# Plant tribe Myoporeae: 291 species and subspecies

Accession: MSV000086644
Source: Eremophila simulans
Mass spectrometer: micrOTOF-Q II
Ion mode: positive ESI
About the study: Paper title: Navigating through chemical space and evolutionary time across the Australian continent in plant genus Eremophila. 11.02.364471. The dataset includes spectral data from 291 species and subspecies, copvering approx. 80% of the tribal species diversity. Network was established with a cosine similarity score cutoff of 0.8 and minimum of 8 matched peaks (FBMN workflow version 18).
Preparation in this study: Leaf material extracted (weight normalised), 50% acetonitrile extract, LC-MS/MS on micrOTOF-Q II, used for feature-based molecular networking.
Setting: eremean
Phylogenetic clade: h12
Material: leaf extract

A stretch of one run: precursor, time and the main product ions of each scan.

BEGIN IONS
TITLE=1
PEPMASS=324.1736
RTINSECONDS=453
85.061 4
85.086 5
93.070 10
101.058 5
109.062 5
111.074 7
121.065 20
127.073 9
135.083 9
145.102 4
147.081 100
148.082 11
153.092 14
157.107 5
161.062 4
163.039 32
201.128 4
215.153 4
217.159 5
239.064 5
243.139 5
245.147 6
261.146 20
262.145 14
271.128 5
289.142 18
290.155 5
307.163 7
END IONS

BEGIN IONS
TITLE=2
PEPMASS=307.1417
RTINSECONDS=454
81.067 3
85.064 4
91.056 2
93.071 5
99.041 3
107.049 3
109.065 4
119.086 2
121.066 20
122.067 3
123.074 2
127.076 11
132.057 3
135.082 8
147.081 100
148.083 12
153.092 3
159.116 4
163.038 4
173.132 2
215.140 2
225.125 3
243.143 8
261.149 7
END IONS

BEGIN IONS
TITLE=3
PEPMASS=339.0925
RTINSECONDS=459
81.060 5
85.029 6
91.063 5
99.047 6
111.078 23
131.084 6
135.076 5
141.088 5
145.030 27
145.125 9
149.031 6
173.089 6
175.066 6
175.110 7
177.055 100
178.057 13
189.122 6
205.150 7
209.115 7
215.139 7
231.140 6
233.126 10
239.085 6
241.130 7
245.174 5
259.121 10
305.132 8
323.197 8
END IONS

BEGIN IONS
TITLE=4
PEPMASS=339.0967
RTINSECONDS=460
69.032 8
89.036 6
95.077 7
97.028 10
111.079 10
111.113 5
117.033 8
125.060 5
137.060 5
145.029 27
146.035 6
149.096 5
153.092 5
155.088 5
165.051 5
177.055 100
178.055 24
195.059 6
205.109 5
206.131 5
215.137 5
231.211 4
241.121 10
245.178 4
259.136 10
279.079 5
305.145 8
306.178 5
END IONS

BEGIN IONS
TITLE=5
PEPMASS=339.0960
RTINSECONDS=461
81.033 4
85.065 4
97.026 10
99.038 6
111.080 17
117.035 5
125.099 5
133.100 3
145.029 23
149.059 5
151.896 5
159.113 4
161.138 4
172.125 4
175.077 3
177.055 100
178.060 11
189.132 3
203.131 4
207.118 4
215.144 13
231.142 4
235.144 4
241.134 6
247.184 4
259.131 15
277.138 6
305.153 9
END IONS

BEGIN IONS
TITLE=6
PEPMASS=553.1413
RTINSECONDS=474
81.067 3
85.033 2
149.095 12
167.108 9
177.055 2
311.150 9
329.156 7
329.221 4
376.074 3
391.099 100
392.101 23
393.113 5
END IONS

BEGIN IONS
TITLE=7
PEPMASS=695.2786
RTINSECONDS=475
46.914 6
97.027 35
150.110 6
167.037 59
168.037 7
177.054 72
177.124 5
178.052 16
179.052 5
189.092 6
201.150 5
207.065 6
207.139 20
225.180 6
245.119 5
263.105 6
291.087 100
292.089 19
300.160 6
309.102 43
310.105 11
341.147 8
366.164 5
373.180 5
END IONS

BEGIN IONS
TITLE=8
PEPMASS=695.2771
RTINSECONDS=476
97.029 32
98.029 5
167.034 100
168.039 12
177.056 80
178.058 7
189.222 4
207.136 24
225.148 12
245.081 6
291.088 97
292.093 23
293.099 4
309.096 30
310.096 7
310.153 5
310.222 4
311.096 9
339.105 5
363.216 5
369.198 7
505.386 4
END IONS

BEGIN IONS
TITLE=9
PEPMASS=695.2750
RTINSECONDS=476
97.028 22
98.032 3
137.164 3
139.043 3
151.042 4
167.034 72
168.044 9
177.055 62
178.057 16
189.125 5
207.066 5
207.138 23
208.141 5
225.154 3
245.080 6
273.079 10
291.085 100
292.086 22
292.141 9
309.096 27
310.098 9
311.101 3
327.149 4
338.231 3
339.108 5
384.222 4
417.308 3
677.799 3
END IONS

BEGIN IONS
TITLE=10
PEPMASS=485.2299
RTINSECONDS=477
93.073 9
125.098 5
135.115 11
149.104 7
155.104 6
161.133 6
202.164 6
219.173 100
220.177 18
221.185 8
237.185 9
303.149 6
373.144 5
399.205 5
415.259 6
END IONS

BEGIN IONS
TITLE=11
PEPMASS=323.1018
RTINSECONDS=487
107.082 5
117.030 17
123.081 5
135.078 6
137.093 4
145.028 40
145.102 7
146.034 7
163.036 10
177.054 100
178.058 19
179.057 7
189.093 6
193.043 7
199.146 6
222.130 5
231.174 7
259.166 5
305.188 4
END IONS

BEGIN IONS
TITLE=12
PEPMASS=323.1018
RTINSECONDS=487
89.042 5
97.031 4
117.033 8
121.095 3
125.164 5
134.049 5
135.060 6
135.082 9
135.130 4
145.029 36
146.032 5
159.115 5
163.037 15
163.091 5
167.100 4
177.054 100
178.053 10
189.080 5
193.094 4
194.129 4
END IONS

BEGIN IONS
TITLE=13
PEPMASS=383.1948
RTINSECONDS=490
95.084 16
147.120 11
159.114 14
189.094 12
203.101 14
213.164 23
215.148 16
231.176 18
233.115 14
241.160 33
243.136 12
255.172 18
257.150 30
259.170 82
260.169 14
261.152 18
273.185 50
275.192 16
283.173 23
287.170 15
301.180 100
302.184 21
303.166 25
319.190 80
320.192 24
329.182 28
331.186 13
347.196 16
END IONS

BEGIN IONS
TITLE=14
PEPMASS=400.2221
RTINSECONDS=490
67.049 7
109.064 7
130.077 8
133.103 9
231.135 7
241.158 23
257.153 7
259.174 30
260.169 9
261.147 23
273.186 28
275.163 16
275.198 11
277.175 11
283.167 32
285.151 10
287.174 14
301.178 87
303.161 48
304.166 16
319.192 100
320.195 23
321.190 8
329.173 26
347.189 45
348.177 15
349.206 16
365.198 19
END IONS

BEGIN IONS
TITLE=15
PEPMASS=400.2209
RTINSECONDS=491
99.046 8
113.061 8
233.114 11
241.158 26
249.141 8
255.175 19
259.166 44
261.148 17
273.182 39
274.184 11
274.227 9
275.167 12
283.172 29
285.148 9
287.169 9
301.181 64
302.191 16
303.156 67
304.162 15
311.162 12
319.191 100
320.194 32
320.243 11
329.176 32
330.179 9
347.188 44
348.192 12
365.201 27
END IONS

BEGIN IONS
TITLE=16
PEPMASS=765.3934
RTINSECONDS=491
177.123 5
191.109 6
259.169 5
303.156 12
311.131 5
319.211 7
347.187 28
348.199 8
351.180 5
351.232 5
359.127 5
365.194 100
366.194 25
367.206 6
381.187 7
383.205 55
384.215 19
395.223 5
400.260 7
416.218 5
546.300 5
552.213 5
END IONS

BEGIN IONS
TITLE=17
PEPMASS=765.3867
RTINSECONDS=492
177.050 6
249.067 6
271.116 5
285.213 6
303.155 9
321.183 5
322.002 5
347.188 23
349.178 7
365.197 100
366.202 28
367.204 9
383.205 74
384.206 13
385.211 9
412.130 6
459.335 6
749.375 5
END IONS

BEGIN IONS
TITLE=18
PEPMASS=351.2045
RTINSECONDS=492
71.048 14
81.071 7
93.072 17
95.088 9
119.086 9
121.067 23
131.081 8
135.112 9
145.103 7
147.081 100
148.083 9
149.096 7
149.138 7
153.126 7
159.116 15
173.136 7
179.138 19
183.118 6
187.143 8
189.128 7
196.117 7
201.128 17
203.139 6
215.137 8
269.188 11
287.169 13
287.205 13
315.191 7
END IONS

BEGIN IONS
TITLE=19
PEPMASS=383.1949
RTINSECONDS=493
119.084 10
131.083 12
203.106 14
213.165 18
215.145 20
231.169 13
241.164 22
243.171 17
255.174 15
257.152 12
257.186 11
259.170 55
260.173 12
261.150 16
271.170 21
273.186 47
277.177 14
283.167 26
285.147 16
289.180 16
301.181 100
302.185 19
303.163 23
319.190 75
320.196 20
329.171 25
331.186 14
349.199 10
END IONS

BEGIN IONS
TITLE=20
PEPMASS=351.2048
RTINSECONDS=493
71.048 15
81.070 10
93.077 7
95.085 8
99.046 7
107.086 7
109.100 8
119.087 8
121.064 27
135.083 16
135.117 10
136.122 11
145.102 8
147.080 100
148.082 12
159.081 13
173.133 7
179.155 7
199.109 9
199.145 10
201.122 10
201.163 8
215.140 9
243.178 10
269.193 10
287.165 12
287.201 22
315.175 8
END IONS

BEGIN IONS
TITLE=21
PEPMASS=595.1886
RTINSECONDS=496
145.035 6
177.056 100
178.054 18
178.099 7
179.069 9
180.086 7
235.146 6
336.232 5
339.111 11
340.097 6
426.095 6
END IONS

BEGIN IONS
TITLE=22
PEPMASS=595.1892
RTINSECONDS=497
145.036 6
163.041 11
177.055 100
178.060 8
179.067 28
207.068 7
287.052 8
321.090 8
339.106 8
340.098 6
415.194 6
493.237 5
END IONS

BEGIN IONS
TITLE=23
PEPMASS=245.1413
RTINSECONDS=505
69.069 5
81.071 7
82.068 4
85.062 5
91.057 10
93.071 7
105.072 9
116.058 4
117.066 3
119.084 5
129.068 6
131.085 100
132.084 15
141.060 5
153.087 7
158.111 4
169.109 5
END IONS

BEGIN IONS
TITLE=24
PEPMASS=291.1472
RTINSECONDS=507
81.071 3
91.055 3
93.070 4
105.070 11
106.072 3
127.072 2
131.085 100
132.088 11
135.080 3
147.039 3
185.133 4
209.131 2
END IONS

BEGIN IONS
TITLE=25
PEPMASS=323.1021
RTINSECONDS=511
99.051 2
117.036 3
119.083 3
121.061 3
121.098 4
143.086 3
145.028 23
146.034 3
147.078 7
158.963 2
161.094 3
163.036 5
175.107 2
177.055 100
178.058 10
181.087 2
187.157 3
193.135 2
220.171 2
233.162 3
265.151 3
END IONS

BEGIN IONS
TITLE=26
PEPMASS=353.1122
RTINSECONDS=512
99.043 6
105.073 11
107.085 6
121.063 5
147.044 7
147.119 11
149.095 4
153.098 9
163.137 5
165.096 6
175.038 51
175.110 6
176.042 7
201.127 5
207.067 100
208.071 19
223.144 5
231.124 6
243.037 5
250.083 6
252.160 7
257.173 5
261.071 5
273.206 5
275.191 4
299.188 5
END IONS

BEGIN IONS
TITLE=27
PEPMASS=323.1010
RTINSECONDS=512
95.089 2
117.034 6
131.083 3
145.029 28
147.078 5
149.058 3
163.040 2
177.054 100
178.061 14
179.064 2
END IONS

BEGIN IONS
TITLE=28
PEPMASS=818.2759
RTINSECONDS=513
177.053 10
305.103 43
306.107 10
323.110 100
323.247 6
324.116 27
325.121 5
396.113 5
END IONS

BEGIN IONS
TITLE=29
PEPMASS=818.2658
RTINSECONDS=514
177.058 8
305.098 42
306.128 5
323.113 100
324.117 25
325.129 5
END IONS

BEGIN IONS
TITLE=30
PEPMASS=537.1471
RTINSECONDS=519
85.027 7
121.065 4
130.104 5
299.041 6
375.111 100
376.112 43
377.114 7
END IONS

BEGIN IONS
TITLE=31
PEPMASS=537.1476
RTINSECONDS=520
85.026 3
97.046 3
137.097 3
177.089 4
321.231 3
375.105 100
375.304 4
376.111 15
377.113 7
377.218 3
403.178 4
417.122 4
449.301 3
END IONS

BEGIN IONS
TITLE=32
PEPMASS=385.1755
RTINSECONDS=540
109.066 7
115.063 7
145.128 6
175.117 8
178.113 7
211.130 6
215.143 36
216.144 13
233.158 21
243.137 29
247.169 41
248.157 7
261.149 37
271.132 10
275.166 100
276.163 21
285.188 11
289.145 16
289.193 9
293.172 14
303.156 33
304.167 14
307.155 7
321.169 50
321.243 8
322.172 13
331.195 7
339.214 6
END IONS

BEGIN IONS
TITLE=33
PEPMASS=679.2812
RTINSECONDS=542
97.029 34
98.056 5
133.099 5
163.040 5
167.033 100
177.055 85
178.058 16
191.144 15
209.156 10
245.082 7
247.149 4
273.078 6
291.088 78
292.086 26
293.085 4
299.228 4
309.099 30
309.191 6
310.114 7
311.103 5
318.186 4
339.097 5
339.149 6
366.174 4
415.088 4
481.204 4
644.400 4
END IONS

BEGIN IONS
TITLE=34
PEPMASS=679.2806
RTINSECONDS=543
97.028 31
133.099 9
137.092 4
167.034 83
177.055 89
178.056 5
191.141 15
192.148 4
195.064 5
207.068 4
209.151 11
217.090 6
245.079 10
245.115 5
246.129 4
262.968 4
273.077 10
291.085 100
292.088 22
293.088 10
297.134 4
309.098 30
310.104 8
339.105 6
364.301 4
532.056 4
END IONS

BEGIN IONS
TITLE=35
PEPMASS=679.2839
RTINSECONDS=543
97.028 33
98.030 7
125.068 5
133.099 8
137.089 5
167.033 83
168.038 8
177.053 92
178.060 9
191.141 19
192.138 6
205.137 5
209.153 13
245.081 8
273.072 10
291.087 100
292.090 15
309.099 36
310.099 10
321.280 4
327.122 4
333.193 5
335.214 7
339.105 6
353.207 6
561.477 6
END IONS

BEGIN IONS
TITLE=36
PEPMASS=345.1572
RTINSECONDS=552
81.071 11
91.055 13
93.069 9
99.044 8
105.067 8
119.082 11
121.065 100
123.076 7
127.123 7
131.046 8
135.046 10
135.079 11
145.102 13
147.082 67
159.075 9
159.114 17
169.107 8
171.077 11
173.092 17
175.109 15
187.109 8
191.110 8
227.231 7
253.161 10
257.143 7
281.156 7
283.166 10
299.156 11
END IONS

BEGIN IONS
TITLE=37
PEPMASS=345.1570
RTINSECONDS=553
81.070 13
91.054 9
93.069 8
95.083 6
97.029 8
105.073 6
111.042 5
119.084 12
121.066 100
122.065 5
133.065 5
133.105 5
145.067 6
145.101 11
147.078 45
159.080 5
159.119 6
165.090 5
173.099 7
175.105 5
183.120 6
187.109 11
189.133 6
229.121 6
233.110 5
253.153 7
281.158 13
299.164 11
END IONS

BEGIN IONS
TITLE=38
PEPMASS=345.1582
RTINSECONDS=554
81.072 5
91.060 5
93.071 5
95.084 5
97.029 5
99.041 6
105.069 4
107.049 4
109.099 7
119.085 8
121.064 100
131.086 4
145.064 6
145.102 10
147.081 46
148.083 5
159.084 5
159.116 12
161.094 5
165.091 6
173.127 5
187.111 9
189.122 6
191.111 8
211.111 5
253.158 6
281.157 6
299.164 14
END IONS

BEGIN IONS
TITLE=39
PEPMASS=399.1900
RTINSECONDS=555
187.154 7
197.134 10
215.142 21
229.162 7
233.153 14
243.144 13
247.164 17
257.153 56
258.159 10
259.171 7
261.148 14
271.171 7
275.166 61
276.167 8
285.150 47
286.150 15
289.182 11
293.182 14
303.158 100
304.161 25
317.180 30
318.177 7
321.173 11
331.148 11
331.201 7
335.182 19
335.225 9
363.171 12
END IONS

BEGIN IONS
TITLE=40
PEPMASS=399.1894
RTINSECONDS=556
187.147 5
215.142 20
216.145 6
229.158 10
233.152 7
243.132 15
247.169 23
248.169 6
257.155 36
258.157 5
261.149 12
275.165 61
276.165 13
285.150 44
286.152 10
289.180 18
290.177 5
291.167 5
293.178 10
303.158 100
304.157 28
317.175 33
318.177 10
321.172 10
331.151 9
335.179 21
349.166 7
363.181 10
END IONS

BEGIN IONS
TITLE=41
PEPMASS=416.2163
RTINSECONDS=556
99.044 8
215.146 5
233.155 5
247.168 10
257.151 21
258.151 5
261.179 5
275.163 32
276.169 4
285.148 17
289.176 16
291.176 5
293.180 7
303.157 100
304.160 24
317.175 53
318.177 7
319.177 5
321.178 11
331.157 18
332.151 5
335.184 45
336.189 16
349.165 6
363.177 41
364.186 13
381.190 28
382.207 5
END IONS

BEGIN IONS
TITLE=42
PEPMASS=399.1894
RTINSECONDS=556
215.143 21
216.146 4
229.158 9
233.155 7
239.144 5
243.139 9
247.170 19
248.171 6
257.153 45
258.158 7
259.137 5
261.153 12
275.164 56
276.168 10
285.148 43
286.151 12
289.178 18
293.170 8
303.159 100
304.162 21
317.174 31
318.180 7
321.165 7
331.153 10
335.186 20
349.158 5
363.176 7
381.199 5
END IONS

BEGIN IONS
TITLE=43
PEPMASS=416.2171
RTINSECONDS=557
215.143 5
229.160 4
233.155 3
243.140 5
247.167 6
257.154 16
258.153 5
261.153 5
275.163 24
285.146 17
289.179 13
291.157 4
293.175 10
303.157 100
304.158 24
305.160 3
317.176 35
318.177 9
321.170 6
331.152 12
335.186 41
336.194 9
349.160 10
353.190 3
363.183 32
364.176 8
381.189 30
382.194 9
END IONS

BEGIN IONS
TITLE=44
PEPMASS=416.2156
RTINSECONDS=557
123.115 4
215.145 5
233.150 5
243.132 5
247.168 10
257.151 27
258.151 5
261.151 5
275.162 27
276.163 6
285.145 21
286.154 6
289.176 15
291.162 4
293.180 7
303.158 100
304.160 24
317.175 48
318.177 7
321.171 11
331.153 12
335.185 44
336.184 11
349.163 8
363.178 27
364.185 9
381.190 37
382.189 7
END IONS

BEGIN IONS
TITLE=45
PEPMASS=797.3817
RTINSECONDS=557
363.173 7
364.177 3
381.193 100
382.191 18
383.205 5
399.201 35
400.206 8
401.209 3
END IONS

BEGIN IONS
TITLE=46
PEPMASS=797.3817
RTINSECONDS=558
335.187 3
363.183 5
381.189 100
382.193 21
383.200 2
399.203 42
400.203 12
END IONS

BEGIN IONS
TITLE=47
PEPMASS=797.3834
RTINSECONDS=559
335.180 6
363.196 7
377.167 2
379.205 2
381.191 100
382.192 29
383.193 5
383.237 3
399.202 59
400.204 15
401.211 3
416.225 2
END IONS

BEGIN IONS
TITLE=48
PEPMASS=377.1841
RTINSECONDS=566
95.050 11
95.089 13
105.067 12
121.065 100
122.081 13
133.101 11
135.082 11
145.098 28
147.080 87
157.104 11
159.076 11
161.104 10
173.133 18
187.113 39
188.116 13
199.112 13
201.122 10
215.109 16
253.156 31
255.176 16
263.140 10
273.183 17
281.155 51
283.172 13
299.159 12
309.153 16
313.187 16
315.197 12
END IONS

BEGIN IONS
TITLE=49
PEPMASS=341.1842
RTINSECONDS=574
99.042 9
107.081 8
109.067 7
117.069 9
121.061 8
121.090 6
143.083 7
147.120 8
151.077 9
151.107 7
152.076 9
157.099 6
165.125 31
166.125 10
169.130 9
175.147 7
193.122 100
194.126 22
203.148 10
219.133 9
221.145 6
227.155 6
231.141 11
247.141 6
249.153 10
259.163 7
277.134 6
305.218 6
END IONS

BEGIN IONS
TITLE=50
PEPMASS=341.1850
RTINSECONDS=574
81.071 7
93.068 9
95.087 8
99.044 8
105.070 7
107.086 8
121.098 7
133.099 11
147.113 12
159.107 6
165.127 39
166.134 7
177.096 9
193.124 100
194.124 7
203.144 6
205.122 7
207.137 8
219.139 9
221.147 9
231.132 14
241.158 6
245.164 8
259.175 10
273.142 7
287.233 7
291.163 10
305.187 6
END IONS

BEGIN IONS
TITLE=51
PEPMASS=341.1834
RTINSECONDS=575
93.068 12
99.046 10
105.067 13
119.083 8
131.086 11
145.093 7
147.114 12
150.059 7
157.101 7
165.128 15
166.124 9
167.109 7
193.120 100
194.123 13
207.147 7
219.140 7
221.155 10
231.147 7
231.175 9
235.155 13
243.147 7
245.148 8
247.128 6
249.144 15
249.189 9
259.162 24
277.191 8
291.162 7
END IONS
